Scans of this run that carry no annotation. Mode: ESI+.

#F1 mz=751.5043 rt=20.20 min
strong (>30%): 289.2506 271.2419 375.2509 149.1319 109.0999 95.0856 121.0995 163.1472 135.1169 81.0699
medium (5-30%): 177.1633 215.1773 161.1315 751.5092

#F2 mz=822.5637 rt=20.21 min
strong (>30%): 751.5134 752.5161
medium (5-30%): 375.2531 753.5126 271.2443 289.2519 769.5328 121.1032 393.2622 376.2880 290.2589 123.1124 149.1308
weak (<5%): 376.2566

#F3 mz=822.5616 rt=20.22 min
strong (>30%): 751.5113 752.5086
medium (5-30%): 375.2505 271.2418 753.5159 289.2513 393.2635 273.2555 376.2664
weak (<5%): 149.1305 175.1481 770.5397 769.5329 751.7968

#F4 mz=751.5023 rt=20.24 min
strong (>30%): 289.2525 271.2424 375.2530 149.1321 95.0855 109.1009 163.1476 123.1169
medium (5-30%): 161.1317 135.1159 215.1789 121.1010 81.0698 273.2589

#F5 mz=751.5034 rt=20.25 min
strong (>30%): 271.2408 289.2532 375.2517 149.1316 109.1008
medium (5-30%): 163.1472 95.0853 135.1170 161.1311 121.1013 273.2579 123.1165 215.1787 107.0865

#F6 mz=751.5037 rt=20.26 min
strong (>30%): 271.2415 289.2518 375.2528 149.1320 109.1015 135.1170 95.0861
medium (5-30%): 163.1467 123.1168 121.1002 273.2559 161.1320 215.1794 272.2443

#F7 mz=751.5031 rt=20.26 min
strong (>30%): 271.2419 289.2513 375.2535 149.1326 109.1008 95.0852 163.1470
medium (5-30%): 135.1169 121.1019 272.2433 123.1150 376.2580 147.1156 81.0695

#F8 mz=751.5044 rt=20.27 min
strong (>30%): 271.2407 289.2523 375.2526 109.1004 95.0862 149.1323 163.1477 135.1172
medium (5-30%): 121.1024 123.1168 273.2546 272.2449 161.1341 751.5126

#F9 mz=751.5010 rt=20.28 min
strong (>30%): 271.2413 289.2507 375.2522 149.1329 135.1162
medium (5-30%): 109.1010 121.1003 81.0696 95.0848 163.1484 123.1163 161.1325 751.5119 273.2567

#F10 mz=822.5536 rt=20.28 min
strong (>30%): 751.5115 752.5150
medium (5-30%): 375.2519 271.2424 289.2495 753.5142 273.2540 272.2416 376.2531 135.1187
weak (<5%): 149.1314 175.1486 215.1742 770.5175

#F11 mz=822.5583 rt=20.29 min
strong (>30%): 751.5120 752.5143
medium (5-30%): 375.2538 289.2529 271.2451 753.5284 769.5361 123.1178
weak (<5%): 376.2572 273.2561 95.0823 393.2647 149.1390 752.7759

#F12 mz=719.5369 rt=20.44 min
strong (>30%): 665.5107 289.2506 666.5155
medium (5-30%): 271.2384 95.0835 163.1482 290.2538 273.2569 272.2419 177.1649 667.5374 307.2745 123.1169 149.1352

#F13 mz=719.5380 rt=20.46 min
strong (>30%): 665.5123 289.2523 666.5087 271.2406
medium (5-30%): 290.2566 163.1473 95.0847 109.0988 149.1312 307.2634 123.1172 135.1179 272.2408 81.0694

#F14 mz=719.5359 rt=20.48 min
strong (>30%): 289.2509 665.5105 666.5200
medium (5-30%): 271.2427 149.1325 290.2564 163.1456 123.1160 109.1038 95.0871 177.1631 273.2575 81.0705 667.5232

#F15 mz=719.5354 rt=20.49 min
strong (>30%): 289.2519 665.5129 271.2420 666.5186
medium (5-30%): 290.2545 95.0856 163.1481 109.1025 149.1321 273.2608 177.1614 135.1147 272.2466 123.1131

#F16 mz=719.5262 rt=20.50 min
strong (>30%): 289.2531 665.5176 666.5208
medium (5-30%): 271.2403 290.2551 135.1180 163.1458 273.2571 109.1025 189.1604 121.1005 307.2638 165.1270 149.1316

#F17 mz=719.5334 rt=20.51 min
strong (>30%): 665.5157 289.2518 666.5175 271.2399
medium (5-30%): 163.1445 149.1311 290.2568 273.2594 307.2651 95.0864 107.0826 203.1735 667.5197 123.1157

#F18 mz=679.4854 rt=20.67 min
strong (>30%): 273.2583 661.4868 679.4890 163.1471 285.2210 149.1331 274.2576 271.2402 135.1160
medium (5-30%): 95.0870 257.2238 121.1025 123.1186 662.4913

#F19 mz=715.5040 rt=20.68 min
strong (>30%): 273.2574 661.4775 285.2223 274.2584
medium (5-30%): 257.2243 389.2253 679.4993 149.1325 271.2397 303.2372 163.1479 95.0850 267.2052 662.4858

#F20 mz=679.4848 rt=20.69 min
strong (>30%): 273.2582 679.4915 271.2415 661.4827 163.1489 257.2259
medium (5-30%): 285.2221 149.1358 95.0850 109.1023 135.1174 177.1622 123.1154 274.2598

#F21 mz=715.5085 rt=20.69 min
strong (>30%): 273.2560 661.4885 285.2204
medium (5-30%): 257.2265 163.1490 109.1016 662.4715 274.2597 389.2311 271.2459 149.1344 679.4867 217.1940 137.1332

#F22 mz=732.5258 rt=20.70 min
strong (>30%): 273.2573 661.4863 285.2241
medium (5-30%): 257.2267 149.1329 662.4873 267.2030 389.2374 679.4987 177.1613 271.2378 109.1006 303.2392 680.5128

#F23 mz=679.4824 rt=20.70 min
strong (>30%): 273.2574 109.1000 679.4914
medium (5-30%): 95.0856 661.4809 257.2273 149.1326 135.1163 271.2444 177.1625 163.1496 274.2608 285.2186 662.4796

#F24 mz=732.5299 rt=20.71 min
strong (>30%): 273.2581 661.4793 285.2197 177.1638 662.4747 149.1288
medium (5-30%): 257.2258 679.4926 95.0866 274.2587 271.2401 163.1474 109.1027 662.5573

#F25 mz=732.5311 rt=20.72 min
strong (>30%): 273.2555 661.4831
medium (5-30%): 662.4763 274.2599 285.2219 109.1010 389.2288 679.4907 163.1477 149.1310 303.2301 95.0837 217.1938 680.5007

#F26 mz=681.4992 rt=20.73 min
strong (>30%): 273.2592 149.1326 95.0842 274.2618 681.5022
medium (5-30%): 271.2404 109.1003 177.1627 163.1470 135.1158 662.4943 257.2251 305.2490 663.4993

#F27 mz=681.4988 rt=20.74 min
strong (>30%): 273.2586 271.2436 149.1324 95.0857
medium (5-30%): 163.1472 681.5090 305.2475 109.1017 274.2644 123.1151 177.1616 189.1669 135.1170 269.2289

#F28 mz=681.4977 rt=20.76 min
strong (>30%): 273.2596 271.2425 135.1166 109.1002 95.0841 305.2483
medium (5-30%): 149.1330 123.1151 163.1521 191.1815 274.2577 287.2354 306.2539 285.2161

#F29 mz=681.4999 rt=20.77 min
strong (>30%): 273.2564 109.1019 149.1308 271.2433 681.5091 95.0854 305.2477 163.1471 274.2571
medium (5-30%): 135.1154 123.1139 663.4953 121.1033 287.2310

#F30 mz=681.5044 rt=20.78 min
strong (>30%): 273.2571 271.2408 123.1173 109.1001 149.1330 163.1465
medium (5-30%): 177.1622 95.0849 135.1148 107.0826 274.2576 287.2349 217.1899 663.4824

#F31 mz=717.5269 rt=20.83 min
strong (>30%): 273.2563 149.1332 109.0989 287.2339 163.1469
medium (5-30%): 123.1144 305.2476 274.2641 391.2518 81.0707 663.5104 177.1584 664.4954 681.4813

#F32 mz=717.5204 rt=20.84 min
strong (>30%): 273.2584 287.2374 305.2458 274.2606
medium (5-30%): 123.1168 109.1014 269.2238 163.1492 177.1657 663.5029 149.1322 391.2451 135.1157 95.0854

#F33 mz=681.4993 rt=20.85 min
strong (>30%): 273.2573 305.2472 287.2365 269.2270 149.1319
medium (5-30%): 109.1023 163.1469 681.5068 95.0850 177.1652 274.2581 123.1182 135.1160 663.4940

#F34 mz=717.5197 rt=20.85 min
strong (>30%): 273.2576 287.2346 305.2449
medium (5-30%): 269.2263 663.4965 149.1329 163.1475 109.1012 391.2476 95.0865 123.1167 177.1632 274.2628 135.1166

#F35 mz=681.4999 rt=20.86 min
strong (>30%): 273.2575 287.2375 305.2459 269.2274
medium (5-30%): 149.1322 109.1012 95.0857 681.5095 177.1629 123.1161 163.1478 274.2589 135.1167 663.5040

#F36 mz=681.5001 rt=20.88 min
strong (>30%): 273.2575 287.2368 305.2475 269.2244
medium (5-30%): 149.1320 95.0849 135.1164 123.1160 681.5065 109.1008 177.1638 163.1480 663.5001 274.2590

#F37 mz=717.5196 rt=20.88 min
strong (>30%): 273.2577 287.2369 305.2474
medium (5-30%): 109.1005 269.2274 274.2604 149.1323 663.4973 163.1487 123.1168 95.0859 391.2465 177.1639 135.1159

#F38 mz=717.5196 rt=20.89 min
strong (>30%): 273.2578 287.2360 305.2468
medium (5-30%): 109.1007 269.2264 149.1321 663.4933 274.2610 163.1483 95.0858 391.2451 177.1640 123.1171 135.1169

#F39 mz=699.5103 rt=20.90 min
strong (>30%): 273.2581 287.2346 149.1286 305.2495 269.2282 163.1463 177.1615
medium (5-30%): 123.1196 109.1004 274.2628 95.0840 137.1339 121.1022 135.1159

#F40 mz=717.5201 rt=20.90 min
strong (>30%): 273.2570 287.2366 305.2468
medium (5-30%): 269.2267 149.1321 109.1012 663.4983 163.1482 274.2617 391.2479 177.1631 123.1163 135.1171 217.1953

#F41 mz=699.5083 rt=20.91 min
strong (>30%): 273.2573 287.2388 109.1008 305.2430 269.2258 177.1610 163.1470 95.0865 149.1346
medium (5-30%): 123.1155 391.2527 663.5084 271.2399 217.1973

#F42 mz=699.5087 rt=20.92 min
strong (>30%): 273.2557 287.2380 163.1437 109.1014 269.2271 305.2479
medium (5-30%): 149.1322 177.1618 663.4885 274.2567 391.2500 203.1788 95.0877 135.1170

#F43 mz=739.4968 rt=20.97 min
strong (>30%): 329.2588 683.5040 273.2568

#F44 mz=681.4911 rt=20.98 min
strong (>30%): 273.2585 287.2367 305.2484 109.1008
medium (5-30%): 269.2262 163.1476 149.1325 95.0862 663.4979 274.2611 123.1164 177.1639 135.1176 271.2405

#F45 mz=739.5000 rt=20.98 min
strong (>30%): 127.0116 273.2682 416.2522 67.0678 308.2318

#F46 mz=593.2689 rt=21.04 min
strong (>30%): 593.2747
medium (5-30%): 591.2637 189.1950 121.1016

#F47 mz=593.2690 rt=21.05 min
strong (>30%): 593.2760
weak (<5%): 591.2634 534.3377

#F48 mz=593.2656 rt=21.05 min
strong (>30%): 593.2728
medium (5-30%): 591.2545
weak (<5%): 533.2620 555.8886 303.1561 565.2579

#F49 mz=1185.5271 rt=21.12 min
strong (>30%): 593.2768 594.2736
medium (5-30%): 594.3444 595.2766
weak (<5%): 1149.7584 579.2635

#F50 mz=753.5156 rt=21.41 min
strong (>30%): 273.2572 377.2670
medium (5-30%): 753.5126 274.2613 109.1028 123.1159 217.1918 149.1296 177.1622 135.1186 81.0695 163.1499 137.1301 191.1861

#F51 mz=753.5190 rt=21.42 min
strong (>30%): 273.2584 163.1483
medium (5-30%): 753.5156 377.2685 274.2609 177.1617 123.1167 95.0860 109.1034 121.0996 149.1297 137.1309 217.1928 191.1741

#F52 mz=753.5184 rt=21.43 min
strong (>30%): 273.2562 377.2689
medium (5-30%): 149.1322 274.2625 163.1487 109.1017 753.5270 217.1953 177.1646 95.0850 121.1005 135.1155 123.1175 81.0696

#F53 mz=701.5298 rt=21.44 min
strong (>30%): 289.2513 271.2395
medium (5-30%): 290.2568 163.1454 109.1016 273.2574 272.2430 135.1135 95.0861 215.1809 149.1314 121.1034 81.0699 137.1310

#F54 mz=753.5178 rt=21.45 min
strong (>30%): 273.2567 377.2688
medium (5-30%): 149.1320 109.0999 163.1480 177.1618 274.2588 123.1181 95.0841 217.1903 203.1767 191.1770 135.1157 137.1315

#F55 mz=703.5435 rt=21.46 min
strong (>30%): 273.2562 289.2492 291.2649 290.2558 271.2406 163.1465 149.1289
medium (5-30%): 109.1012 95.0856 135.1183 274.2607 123.1200 189.1681 177.1623

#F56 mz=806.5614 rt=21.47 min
strong (>30%): 273.2623 377.2667
medium (5-30%): 109.1008 163.1493 274.2595 149.1331 375.2554 271.2438 217.1947 177.1637 135.1152 753.5278 378.2690 123.1162

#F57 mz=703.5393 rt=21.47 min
strong (>30%): 273.2561 291.2664 289.2531 149.1317
medium (5-30%): 271.2434 109.0996 163.1462 177.1663 290.2574 191.1792 274.2601 95.0849 135.1171 189.1634

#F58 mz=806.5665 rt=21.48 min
strong (>30%): 273.2570 377.2715
medium (5-30%): 109.1008 753.5280 163.1455 274.2659 95.0850 149.1316 375.2577 217.1959 754.5842 177.1638 271.2327 123.1207

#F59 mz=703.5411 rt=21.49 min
strong (>30%): 273.2562 291.2666
medium (5-30%): 149.1315 95.0858 109.0997 177.1637 123.1149 135.1154 289.2507 667.5277 274.2573 163.1473 217.1961 271.2400

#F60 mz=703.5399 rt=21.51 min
strong (>30%): 273.2576 291.2659 109.0997
medium (5-30%): 149.1319 163.1468 123.1154 177.1620 274.2631 217.1967 95.0867 135.1169 667.5275 289.2525 191.1764

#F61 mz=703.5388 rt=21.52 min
strong (>30%): 273.2564 291.2668
medium (5-30%): 109.0999 163.1480 95.0858 149.1318 217.1935 274.2612 177.1626 123.1157 667.5400 271.2402 81.0703 135.1176

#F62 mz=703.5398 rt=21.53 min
strong (>30%): 273.2571 291.2675
medium (5-30%): 109.1005 177.1634 149.1312 163.1477 274.2621 95.0848 123.1178 217.1937 135.1172 81.0690 203.1807 667.5218

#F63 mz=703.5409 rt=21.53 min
strong (>30%): 273.2578 291.2681
medium (5-30%): 123.1160 274.2584 163.1464 135.1169 149.1316 109.1012 95.0856 177.1645 217.1959 292.2669 121.1025 137.1304

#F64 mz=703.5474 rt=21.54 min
strong (>30%): 273.2576 291.2676 149.1321
medium (5-30%): 177.1626 109.1019 163.1504 95.0848 274.2581 121.0985 191.1766 667.5161 123.1168 217.1941 135.1195

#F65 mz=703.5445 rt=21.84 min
strong (>30%): 273.2566
medium (5-30%): 135.1172 163.1507 177.1637 109.1016 149.1318 271.2396 274.2623 123.1184 203.1814 667.5403 95.0859 137.1313 291.2717

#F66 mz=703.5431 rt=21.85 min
strong (>30%): 273.2574 95.0848
medium (5-30%): 109.1016 149.1317 291.2683 163.1461 191.1796 81.0684 667.5336 135.1166 177.1638 123.1192 217.1931 274.2631

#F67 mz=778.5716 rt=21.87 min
strong (>30%): 707.5284 708.5316 271.2399 331.2603
medium (5-30%): 709.5262 289.2501 349.2758 163.1493 107.0913 272.2467 332.2710 725.5361 149.1325 215.1762

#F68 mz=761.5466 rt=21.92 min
strong (>30%): 331.2626 707.5215 349.2697 271.2429 708.5276
medium (5-30%): 332.2666 109.1007 149.1345 135.1165 350.2754 272.2433 175.1437 95.0875 163.1498

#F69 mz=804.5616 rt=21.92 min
strong (>30%): 375.2522
medium (5-30%): 271.2442 376.2556 377.2496 273.2699 95.0898 177.1612 137.1249
weak (<5%): 396.2646 175.1494 123.1202 274.2513 135.1138 163.1515

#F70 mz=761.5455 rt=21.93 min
strong (>30%): 331.2615 707.5274 349.2744 271.2403 708.5312
medium (5-30%): 332.2697 109.1028 709.5326 350.2818 149.1308 95.0841 272.2433 163.1475 289.2481

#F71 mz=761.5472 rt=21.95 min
strong (>30%): 331.2626 707.5290 349.2700 271.2428 708.5284
medium (5-30%): 332.2674 109.1012 149.1328 350.2780 163.1499 95.0830 135.1182 272.2417 709.5239

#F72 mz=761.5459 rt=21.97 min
strong (>30%): 331.2617 707.5205 349.2719 271.2395 708.5262
medium (5-30%): 332.2662 109.1011 149.1325 163.1460 708.6254 350.2790 272.2467 709.5240 175.1485

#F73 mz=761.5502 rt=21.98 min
strong (>30%): 331.2603 707.5217 349.2734 271.2411 708.5274
medium (5-30%): 109.1041 332.2719 350.2796 149.1299 95.0845 135.1147 709.5344 189.1654 163.1465

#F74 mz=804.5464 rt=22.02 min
strong (>30%): 375.2519 271.2402
medium (5-30%): 376.2576 135.1144 272.2476 149.1322 107.0799 377.2628 123.1146 137.1284 376.3166 393.2778 121.0991 145.0989

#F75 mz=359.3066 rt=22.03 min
strong (>30%): 85.0993 71.0850 95.0854 81.0684 97.0993
medium (5-30%): 83.0851 109.1009 67.0555 341.3055 69.0681 123.1176 267.2661 137.1324 111.1160

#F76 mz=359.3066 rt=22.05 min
strong (>30%): 95.0862 71.0847 85.1008 109.1005 81.0704 97.1001 83.0856
medium (5-30%): 123.1176 267.2668 69.0694 99.1149 111.1176 341.3012 285.2803

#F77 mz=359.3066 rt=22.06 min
strong (>30%): 85.1002 71.0848 95.0862 97.1006 109.1026 83.0858 81.0695
medium (5-30%): 123.1159 341.3066 267.2729 99.1171 69.0707 111.1176 67.0545

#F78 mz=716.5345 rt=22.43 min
strong (>30%): 273.2574 663.4907 269.2261 287.2349 109.1010 149.1306
medium (5-30%): 177.1636 645.4821 95.0861 274.2601 123.1174 163.1493 135.1167 137.1305

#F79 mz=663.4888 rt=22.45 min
strong (>30%): 273.2578 149.1325 269.2271 163.1480 109.1007 95.0854 177.1650 135.1169 123.1165
medium (5-30%): 287.2389 663.4986 274.2615 121.1013 81.0700

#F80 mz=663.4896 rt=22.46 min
strong (>30%): 273.2574 269.2266 149.1318 135.1166 163.1480 95.0863 109.1006 123.1164 663.4965 287.2359 177.1646
medium (5-30%): 271.2414 81.0693 274.2608

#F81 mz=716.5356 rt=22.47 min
strong (>30%): 273.2556 663.4954 269.2254 287.2352 109.1008
medium (5-30%): 163.1502 149.1309 274.2608 645.4870 664.5043 271.2382 217.1941 123.1161 177.1638

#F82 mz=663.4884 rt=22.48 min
strong (>30%): 273.2574 269.2265 95.0855 109.1012 149.1326 135.1162 163.1487 177.1631 123.1167 81.0695
medium (5-30%): 271.2414 121.1007 287.2356 147.1163

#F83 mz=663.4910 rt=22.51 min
strong (>30%): 273.2569 269.2274 95.0851 149.1330 287.2388 109.1005 123.1166 135.1181 163.1487 177.1641
medium (5-30%): 271.2431 121.1001 663.4952 217.1954

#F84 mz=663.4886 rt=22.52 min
strong (>30%): 273.2568 269.2251 109.1010 149.1342 135.1165 95.0851 163.1500 271.2440 121.1023 287.2384
medium (5-30%): 663.4973 177.1632 123.1154 81.0693

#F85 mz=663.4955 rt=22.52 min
strong (>30%): 273.2573 269.2271 109.1004 123.1169 149.1317 663.5026 95.0855 177.1620 135.1161 287.2377
medium (5-30%): 163.1503 271.2433 81.0690 217.1960

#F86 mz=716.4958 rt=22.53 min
strong (>30%): 273.2571 663.4907 269.2256 287.2338 163.1477 149.1300 109.1002
medium (5-30%): 645.4857 123.1157 177.1642 135.1153 664.5052 95.0857 274.2599

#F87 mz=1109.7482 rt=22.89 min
strong (>30%): 679.4936 271.2419 680.4917 697.5074
medium (5-30%): 272.2531 661.4827 1055.7501 269.2206 698.5157 287.2368 288.2360 1056.7896 109.1011 681.4860

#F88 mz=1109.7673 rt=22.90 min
strong (>30%): 679.4909 271.2415 680.4918
medium (5-30%): 661.4876 698.4996 697.5079 1109.7679 287.2367 269.2296 681.4962 1055.7299 802.5061 391.2475 662.4694

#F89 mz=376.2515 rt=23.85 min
strong (>30%): 302.1862 292.2043 293.2183 209.1360 189.0729

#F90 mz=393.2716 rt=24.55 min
strong (>30%): 376.2607
medium (5-30%): 377.2655
weak (<5%): 292.2083 293.1777 123.1373 377.3813 378.2649 179.0442

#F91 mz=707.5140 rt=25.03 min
strong (>30%): 707.5165
medium (5-30%): 417.2766 406.9531
weak (<5%): 297.0962

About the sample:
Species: Eremophila galeata
Instrument: micrOTOF-Q II
Study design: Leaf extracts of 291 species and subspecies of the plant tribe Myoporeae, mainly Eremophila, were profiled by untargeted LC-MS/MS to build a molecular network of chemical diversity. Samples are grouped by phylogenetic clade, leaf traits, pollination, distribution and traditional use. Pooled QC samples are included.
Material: leaf extract
Phylogenetic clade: h11
Setting: eremean
Dataset: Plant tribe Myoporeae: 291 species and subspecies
